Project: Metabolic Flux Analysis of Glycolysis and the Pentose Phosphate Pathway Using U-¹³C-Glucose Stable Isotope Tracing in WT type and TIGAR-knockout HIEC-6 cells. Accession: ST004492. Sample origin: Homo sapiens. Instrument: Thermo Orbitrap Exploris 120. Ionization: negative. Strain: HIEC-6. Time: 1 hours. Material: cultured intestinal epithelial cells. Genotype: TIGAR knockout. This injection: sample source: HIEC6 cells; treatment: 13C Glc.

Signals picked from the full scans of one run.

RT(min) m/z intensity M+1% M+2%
0.02 116.9285 9.1e6 - -
0.09 116.9286 8.8e6 - -
0.10 134.8947 3.6e6 - -
0.14 116.9286 8.3e6 - -
0.20 116.9286 8.8e6 - -
0.22 134.8947 3.4e6 - -
0.24 134.8947 3.4e6 - -
0.29 116.9286 7.8e6 - -
0.33 158.9391 2.2e6 - -
0.34 485.2826 2.5e7 30 5
0.34 473.2826 1.6e7 30 5
0.35 374.2448 1.8e7 23 3
0.35 417.3222 2.5e6 26 4
0.35 389.2909 2.1e6 27 -
0.35 116.9286 1.3e7 - -
0.35 429.1950 4.1e6 20 -
0.36 134.8947 6.8e6 - -
0.36 473.2181 3.3e6 31 8
0.36 136.8917 2.2e6 - -
0.36 158.9391 2.2e6 - -
0.37 339.1999 7.3e6 19 4
0.37 223.0284 6.2e6 7 -
0.37 365.2673 2.7e6 20 -
0.37 283.2642 9.0e7 19 2
0.37 281.2486 4.2e7 18 3
0.37 325.1843 1.4e7 18 5
0.37 327.2330 5.4e6 27 3
0.37 303.2330 5.0e6 24 2
0.37 329.2487 3.3e6 25 -
0.37 269.2486 3.2e6 25 -
0.37 305.2486 1.9e6 20 -
0.38 337.2361 5.4e6 22 -
0.38 816.5761 2.8e6 54 -
0.38 301.2173 2.0e6 24 -
0.38 844.6073 1.9e6 50 19
0.39 255.2329 1.8e8 17 1
0.39 311.1687 1.5e7 20 4
0.39 265.1479 9.0e6 14 5
0.39 279.2330 4.1e6 19 8
0.39 267.2330 4.0e6 21 -
0.39 253.2174 7.2e6 20 17
0.39 134.8947 4.8e6 - -
0.39 297.1530 7.7e6 17 6
0.39 241.2173 5.1e6 21 -
0.39 202.0788 2.6e6 - -
0.40 818.5921 2.7e6 53 14
0.40 297.2435 1.9e6 23 -
0.40 227.2017 2.0e7 17 1
0.40 790.5604 2.9e6 49 12
0.41 199.1703 7.2e6 - -
0.41 213.1860 6.7e6 15 -
0.41 171.1390 3.2e6 12 -
0.42 225.1860 3.0e6 14 -
0.43 199.1703 1.5e7 16 1
0.43 211.1703 3.3e6 17 -
0.44 185.1547 1.3e7 13 -
0.45 269.1312 2.8e6 22 2
0.45 197.1547 3.7e6 14 -
0.45 209.1547 1.9e6 18 -
0.46 116.9286 9.9e6 - -
0.47 171.1390 1.1e7 11 -
0.47 183.0047 1.9e6 6 -
0.48 118.9926 4.9e6 2 -
0.48 183.1390 4.1e6 11 -
0.49 293.1755 1.9e6 19 -
0.50 157.1234 1.3e7 11 -
0.50 116.9286 9.9e6 - -
0.50 552.2733 3.9e6 33 -
0.51 528.2732 6.2e6 - -
0.51 158.9391 1.9e6 - -
0.51 169.1234 2.0e6 13 -
0.53 187.0070 2.4e6 7 -
0.53 143.1078 2.2e6 9 -
0.54 580.3620 7.0e6 30 -
0.54 582.3778 6.8e6 29 6
0.55 554.3463 1.2e7 29 5
0.55 209.1547 5.9e6 15 -
0.55 253.1446 2.5e6 15 -
0.55 500.2783 4.1e6 25 4
0.55 524.2783 3.3e6 31 3
0.55 480.3096 3.2e6 29 3
0.55 199.1340 2.7e6 15 -
0.55 177.0921 2.4e6 13 -
0.55 187.1340 2.2e6 - -
0.56 478.2939 2.5e6 24 -
0.56 242.1762 3.4e6 14 -
0.57 192.0488 2.8e6 12 5
0.61 194.9058 2.2e6 - -
0.62 134.8948 3.2e6 - -
0.63 116.9286 8.8e6 - -
0.67 116.9286 9.3e6 - -
0.68 158.9391 1.9e6 - -
0.75 116.9286 8.6e6 - -
0.76 134.8948 3.4e6 - -
0.79 116.9286 8.4e6 - -
0.84 116.9286 8.2e6 - -
0.94 134.8947 3.0e6 - -
0.96 168.0666 2.0e6 9 -
0.99 116.9286 8.4e6 - -
1.03 134.8948 2.8e6 - -
1.07 139.0765 2.3e6 - -
1.09 116.9286 7.4e6 - -
1.09 134.8947 3.8e6 - -
1.09 139.0765 3.1e6 9 -
1.09 183.0662 3.8e7 10 1
1.11 194.9058 1.9e6 - -
1.14 116.9286 7.4e6 - -
1.15 134.8949 2.7e6 - -
1.18 134.8948 2.4e6 - -
1.19 116.9286 7.4e6 - -
1.20 116.9286 7.2e6 - -
1.26 116.9285 7.0e6 0 -
1.29 116.9286 7.2e6 - -
1.33 116.9285 6.8e6 - -
1.35 126.9051 2.3e6 - -
1.40 134.8949 1.9e6 - -
1.44 116.9286 7.9e6 - -
1.46 134.8947 1.9e6 - -
1.51 116.9286 6.2e6 0 -
1.58 152.9114 5.1e6 - -
1.58 197.9064 2.1e6 - -
1.59 106.9185 2.1e6 - -
1.60 243.8993 1.1e8 0 38
1.60 198.9043 4.1e7 0 2
1.60 244.8971 3.5e7 6 5
1.60 247.8923 6.2e6 - -
1.60 209.9490 4.2e6 15 15
1.60 146.9660 3.9e6 - -
1.61 152.9114 6.9e6 - -
1.61 106.9185 2.2e6 - -
1.62 171.8853 1.9e6 - -
1.64 116.9286 2.7e6 - -
1.66 116.9286 5.1e6 - -
1.70 116.9286 5.4e6 - -
1.71 116.9286 5.5e6 - -
1.76 116.9286 5.1e6 - -
1.77 116.9286 5.1e6 0 -
1.82 116.9286 4.5e6 - -
1.84 234.9758 2.0e6 - -
2.03 234.9758 2.2e6 6 -
2.04 141.0169 2.0e6 - -
2.08 116.9286 3.8e6 - -
2.11 116.9286 5.1e6 - -
2.12 147.0452 4.0e6 12 -
2.12 165.0750 2.4e6 - -
2.12 116.9285 4.6e6 - -
2.12 160.9355 3.1e6 - -
2.13 221.1135 2.2e6 8 -
2.14 147.0452 6.2e6 8 1
2.15 164.0717 3.7e7 10 1
2.15 351.1326 4.2e6 20 2
2.15 422.0448 3.4e6 17 30
2.15 446.0890 2.1e6 16 5
2.15 147.0452 6.5e6 - -
2.15 292.9426 2.4e6 12 65
2.16 246.0748 2.1e6 - -
2.16 116.9285 4.4e6 - -
2.17 160.9355 3.1e6 - -
2.24 130.0873 2.6e7 - -
2.26 208.0649 2.7e6 7 4
2.26 130.0874 6.7e7 7 -
2.26 212.0904 2.4e6 - -
2.27 116.9286 6.6e6 - -
2.27 283.1639 4.8e6 13 -
2.27 378.1205 4.4e6 15 2
2.27 449.1939 2.3e6 14 3
2.27 354.0761 4.1e6 15 31
2.27 194.9058 2.3e6 - -
2.28 258.9582 3.1e6 7 70
2.28 130.0874 6.6e7 - -
2.28 116.9286 7.0e6 - -
2.32 160.9355 2.2e6 - -
2.36 234.9758 2.2e6 - -
2.38 234.9758 2.2e6 - -
2.42 130.0874 8.8e6 - -
2.44 235.9737 2.6e6 - -
2.44 194.9058 2.0e6 - -
2.45 132.0125 2.3e6 7 5
2.45 239.0699 3.5e6 6 5
2.45 258.9582 1.9e6 10 66
2.46 130.0874 4.5e7 0 -
2.46 378.1205 2.3e6 13 -
2.46 116.9286 5.6e6 - -
2.47 131.0907 2.9e6 3 -
2.47 132.0125 2.0e6 - -
2.48 203.0826 9.1e6 13 1
2.49 130.0874 2.2e7 - -
2.50 116.9286 5.7e6 - -
2.51 234.9758 2.0e6 - -
2.56 251.0972 2.9e6 13 5
2.56 281.1078 2.4e6 13 5
2.57 289.1306 2.1e6 16 -
2.61 116.9286 3.8e6 - -
2.64 141.0170 2.0e6 - -
2.66 148.0438 2.0e6 2 -
2.67 152.0023 3.7e6 4 5
2.69 116.9286 4.8e6 - -
2.69 389.9890 4.6e6 9 40
2.69 276.9147 4.1e6 5 72
2.69 148.0438 6.8e6 6 5
2.69 319.0768 3.5e6 10 10
2.70 194.9058 2.6e6 - -
2.75 116.9286 4.4e6 - -
2.77 92.0344 8.2e6 - -
2.78 92.0344 2.1e7 - -
2.78 218.1034 7.6e6 9 1
2.78 193.0620 2.2e6 - -
2.79 89.0244 1.9e7 4 3
2.80 190.0520 6.6e6 4 2
2.80 187.0419 3.6e6 6 5
2.80 193.0620 2.9e6 - -
2.81 92.0345 2.4e7 - -
2.81 89.0244 2.1e7 4 3
2.82 92.0345 2.3e7 - -
2.89 116.9286 3.9e6 - -
2.94 116.9286 4.0e6 - -
2.96 116.9286 3.6e6 - -
3.01 116.0717 1.1e7 - -
3.01 116.9286 5.0e6 - -
3.03 116.0717 1.5e7 5 -
3.06 116.0717 1.3e7 - -
3.11 116.0717 2.5e6 - -
3.12 134.8947 2.6e6 - -
3.13 116.9286 7.9e6 - -
3.14 116.9286 7.8e6 - -
3.16 234.9758 3.3e6 5 41
3.17 235.9737 4.8e6 - -
3.17 141.0169 2.2e6 5 -
3.20 116.9286 4.9e6 - -
3.20 114.0561 1.9e6 6 4
3.25 180.0666 1.4e7 - -
3.27 194.9058 3.3e6 - -
3.28 163.0401 2.2e6 11 -
3.28 180.0666 2.9e7 10 1
3.28 383.1224 5.7e6 21 2
3.28 265.0442 2.3e6 11 -
3.28 454.0347 1.9e6 19 32
3.29 116.9286 6.4e6 - -
3.32 377.1567 2.5e6 6 3
3.32 383.1768 2.2e6 - -
3.33 187.0919 6.2e6 - -
3.33 223.0686 2.0e6 - -
3.33 116.9286 5.0e6 - -
3.33 181.0718 3.2e6 7 -
3.37 170.8331 2.6e6 2 62
3.38 163.8403 9.9e7 - -
3.38 165.8373 9.6e7 - -
3.38 164.8391 8.0e7 0 54
3.38 134.8947 6.8e7 - -
3.38 167.8344 3.1e7 5 11
3.38 136.8918 2.3e7 - -
3.38 135.8948 7.8e6 1 7
3.38 132.9002 3.7e6 - -
3.38 216.8538 2.5e6 - -
3.38 162.8425 5.9e7 1 60
3.38 202.0788 4.3e6 12 -
3.38 203.0866 3.3e6 - -
3.38 92.9280 2.8e6 - -
3.40 128.0353 2.3e6 - -
3.42 215.0328 9.8e6 0 33
3.42 221.0529 2.9e6 - -
3.44 128.0353 7.1e7 - -
3.46 136.8917 7.5e6 - -
3.46 135.8948 2.6e6 - -
3.48 134.8947 3.0e7 - -
3.48 99.9258 4.5e6 - -
3.48 129.0387 4.5e6 6 -
3.49 128.0353 8.4e7 - -
3.49 165.8373 4.2e7 - -
3.49 136.8917 1.2e7 - -
3.50 168.8320 6.4e6 - -
3.51 134.8947 5.3e7 - -
3.51 164.8391 5.1e7 - -
3.52 165.8373 5.5e7 - -
3.52 132.9002 2.7e6 - -
3.53 162.8425 4.7e7 - -
3.53 92.9280 2.7e6 - -
3.53 169.8314 2.4e6 - -
3.53 217.0298 2.8e6 - -
3.53 94.9251 2.4e6 - -
3.54 164.8390 7.2e7 1 34
3.54 163.8403 6.4e7 0 102
3.54 162.8425 5.3e7 0 -
3.54 167.8344 2.3e7 - -
3.54 168.8320 8.9e6 - -
3.54 92.9280 3.2e6 - -
3.54 116.9286 2.6e6 - -
3.54 194.9058 2.9e6 - -
3.54 94.9251 2.5e6 - -
3.55 158.9391 2.8e6 - -
3.55 202.0788 2.1e6 19 -
3.56 134.8947 6.5e7 - -
3.56 136.8917 2.2e7 - -
3.56 132.9002 3.4e6 - -
3.56 194.9059 3.2e6 - -
3.56 92.9280 3.0e6 - -
3.56 137.8918 2.5e6 - -
3.56 110.8990 2.2e6 - -
3.56 94.9251 2.1e6 - -
3.56 108.9020 3.1e6 - -
3.56 216.8538 2.5e6 - -
3.57 132.9004 3.0e6 - -
3.57 134.8947 6.7e7 - -
3.57 135.8948 8.0e6 - -
3.57 110.8990 2.2e6 - -
3.58 89.0244 3.8e6 - -
3.58 92.0345 1.9e6 - -
3.62 132.9464 2.7e6 - -
3.62 156.9909 2.7e7 5 7
3.62 450.9219 5.3e6 12 29
3.62 254.9679 4.3e6 7 16
3.62 548.8990 2.6e6 14 33
3.62 646.8758 2.3e6 16 43
3.62 352.9448 9.4e6 9 23
3.65 89.0244 2.2e6 - -
3.67 89.0244 2.5e6 - -
3.68 141.0169 3.0e6 - -
3.70 89.0244 2.1e6 - -
3.73 141.0170 3.6e6 5 1
3.80 116.9286 2.5e6 - -
3.82 116.9286 2.8e6 - -
3.86 116.9286 3.4e6 - -
3.86 194.9058 2.0e6 - -
3.88 134.8947 6.8e6 - -
3.88 163.8403 2.9e6 - -
3.88 165.8373 2.6e6 - -
3.89 237.0914 1.5e8 - -
3.89 365.9622 2.2e7 - -
3.89 497.1721 1.5e7 - -
3.89 158.9391 2.8e6 - -
3.89 369.9561 2.8e6 14 -
3.90 568.0843 8.5e6 - -
3.90 769.2085 6.1e6 - -
3.90 329.9857 3.3e6 11 -
3.90 570.0809 2.9e6 20 -
3.90 513.1460 1.2e7 18 13
3.90 770.2066 1.2e7 47 -
3.90 565.2297 5.1e6 24 -
3.91 475.1901 2.1e7 18 2
3.91 237.0914 5.6e8 8 4
3.91 202.0788 5.2e6 14 -
3.91 203.0866 3.8e6 - -
3.91 238.0912 3.7e6 - -
3.91 116.9285 2.3e6 - -
3.91 201.0710 2.1e6 25 19
3.92 337.0168 1.0e7 - -
3.92 238.0883 2.9e6 - -
3.92 477.1858 2.1e6 - -
3.94 367.9592 1.6e7 7 -
3.94 772.2036 2.3e6 - -
3.94 366.9660 2.1e6 - -
3.94 498.1758 2.8e6 - -
3.96 134.8947 9.2e6 - -
3.96 163.8403 4.0e6 - -
3.96 165.8373 3.8e6 - -
3.97 116.9286 4.5e6 - -
3.97 136.8917 3.1e6 - -
3.98 134.8947 9.5e6 - -
3.99 141.0169 3.3e6 - -
3.99 234.9758 3.3e6 5 -
3.99 194.9058 3.9e6 - -
4.00 116.9286 7.4e6 - -
4.00 235.9737 5.2e6 - -
4.00 142.0201 4.3e6 - -
4.00 319.0946 3.2e6 11 -
4.01 399.9796 2.0e6 - -
4.01 481.9826 5.5e6 13 -
4.02 70.3376 1.0e7 - -
4.02 116.9725 5.6e6 - -
4.02 280.9786 4.6e6 10 34
4.02 118.9695 1.9e6 - -
4.02 362.9817 4.9e6 - -
4.02 608.9908 4.5e6 14 35
4.02 772.9968 2.3e6 - -
4.03 201.0709 6.2e6 - -
4.03 690.9937 3.8e6 - -
4.03 444.9847 3.6e6 - -
4.03 1044.0534 1.9e6 - -
4.03 526.9876 4.6e6 - -
4.04 305.0231 3.2e8 - -
4.04 387.0261 2.9e8 - -
4.04 551.0323 2.6e8 16 -
4.04 633.0352 2.3e8 - -
4.04 469.0291 2.2e8 13 3
4.04 715.0383 2.0e8 - -
4.04 223.0200 1.5e8 - -
4.04 797.0414 8.0e7 24 -
4.04 879.0443 4.6e7 - -
4.04 70.3376 1.2e7 - -
4.04 79.4492 1.0e7 - -
4.04 962.0505 8.7e6 30 -
4.04 1002.0487 5.4e6 69 -
4.04 97.6723 2.1e6 - -
4.04 202.0788 1.5e7 15 -
4.04 203.0866 1.2e7 - -
4.04 201.0710 6.4e6 25 17
4.04 307.0271 5.3e6 - -
4.04 88.5607 4.1e6 - -
4.04 143.0212 3.7e6 - -
4.04 920.0456 3.0e6 - -
